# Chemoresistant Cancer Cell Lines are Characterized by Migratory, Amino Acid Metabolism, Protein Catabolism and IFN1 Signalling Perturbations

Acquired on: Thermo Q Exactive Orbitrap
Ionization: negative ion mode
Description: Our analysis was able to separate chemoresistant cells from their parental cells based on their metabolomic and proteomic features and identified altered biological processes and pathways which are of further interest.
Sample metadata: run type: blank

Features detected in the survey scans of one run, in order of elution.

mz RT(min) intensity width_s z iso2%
130.0818 8.89 1.3e5 15 - -
294.7917 8.90 2.4e5 6 - -
220.9017 8.90 1.4e5 18 - -
587.2005 8.90 1.3e5 19 - -
159.0296 8.90 1.2e5 35 - -
412.6262 8.92 1.3e5 24 - -
516.3290 8.92 1.3e5 10 - -
160.9490 8.92 1.2e5 6 - -
433.1394 8.93 2.1e5 39 - -
225.1489 8.93 1.6e5 40 - -
116.8940 8.93 1.6e5 7 - -
154.0870 8.93 1.4e5 25 - -
239.8187 8.95 2.2e5 68 - -
390.6982 8.95 1.6e5 23 - -
177.0917 8.95 1.5e5 10 - -
162.9598 8.95 1.4e5 19 - -
225.1720 8.99 1.2e5 5 - -
187.8739 9.01 2.1e5 9 - -
176.8602 9.01 1.5e5 26 - -
393.2002 9.01 1.3e5 15 - -
205.8479 9.02 4.5e5 19 - -
294.8281 9.02 1.9e5 8 - -
294.7096 9.02 1.7e5 5 - -
222.8033 9.02 1.2e5 13 - -
186.8714 9.04 2.0e5 32 - -
204.8978 9.04 1.8e5 92 - -
159.0658 9.04 1.4e5 20 - -
91.0398 9.05 1.8e5 22 - -
390.6653 9.05 1.7e5 7 - -
303.7915 9.05 1.7e5 49 - -
453.3351 9.05 1.6e5 8 - -
284.8296 9.05 1.6e5 47 - -
236.8738 9.05 1.5e5 8 - -
292.8009 9.08 2.5e5 8 - -
412.6258 9.08 1.5e5 7 - -
121.0503 9.08 1.2e5 8 - -
185.1053 9.10 8.8e5 16 - -
224.8017 9.10 1.7e5 29 - -
113.0242 9.10 1.1e5 15 - -
475.6297 9.12 1.9e5 20 - -
373.2251 9.12 1.3e5 6 - -
87.0085 9.12 1.3e5 17 - -
169.8734 9.12 1.1e5 9 - -
205.7934 9.13 2.6e5 8 - -
203.7959 9.13 2.4e5 7 - -
248.8192 9.13 1.8e5 5 - -
307.7606 9.13 1.8e5 13 - -
116.8940 9.13 1.5e5 7 - -
253.2166 9.13 1.1e5 7 - -
292.0107 9.15 1.8e5 5 - -
177.0917 9.15 1.7e5 9 - -
203.8690 9.16 6.1e5 33 - -
203.8081 9.16 2.4e5 27 - -
188.8696 9.16 1.9e5 15 - -
294.7188 9.16 1.9e5 7 - -
391.6881 9.16 1.4e5 10 - -
159.0296 9.16 1.4e5 27 - -
145.0445 9.16 1.3e5 6 - -
453.3337 9.16 1.3e5 5 - -
160.9492 9.16 1.2e5 8 - -
394.6959 9.16 1.1e5 5 - -
205.8665 9.18 5.2e5 16 - -
236.8738 9.18 1.3e5 5 - -
205.8160 9.19 4.1e5 82 - -
316.6920 9.19 1.9e5 36 - -
298.1896 9.19 1.7e5 28 - -
315.7313 9.19 1.7e5 42 - -
223.8096 9.19 1.7e5 7 - -
372.2210 9.21 5.8e5 94 - -
114.9318 9.21 1.6e5 28 - -
369.7269 9.21 1.4e5 17 - -
281.2486 9.22 1.8e5 16 - -
309.1728 9.22 1.2e5 16 - -
203.8595 9.24 2.2e5 13 - -
393.2001 9.24 1.3e5 7 - -
96.9695 9.27 6.3e5 204 - -
205.8578 9.27 3.4e5 31 - -
205.8479 9.28 4.7e5 23 - -
235.1694 9.28 1.8e5 16 - -
289.7957 9.28 1.3e5 7 - -
296.7974 9.30 2.6e5 28 - -
277.8017 9.30 1.4e5 8 - -
222.8032 9.30 1.3e5 14 - -
292.7943 9.30 1.3e5 9 - -
128.0714 9.31 1.7e5 20 - -
477.6275 9.31 1.2e5 5 - -
183.1382 9.31 1.1e5 13 - -
282.8320 9.33 1.7e5 14 - -
188.8697 9.33 1.5e5 14 - -
180.8640 9.33 1.4e5 24 - -
248.8187 9.34 1.4e5 9 - -
294.1791 9.34 1.3e5 14 - -
410.6277 9.34 1.1e5 9 - -
101.0605 9.34 1.1e5 20 - -
292.8009 9.36 2.8e5 20 - -
90.0275 9.36 2.4e5 29 - -
390.6652 9.36 1.3e5 12 - -
192.8789 9.36 1.2e5 12 - -
138.9260 9.37 1.8e5 77 - -
227.0918 9.37 1.8e5 11 - -
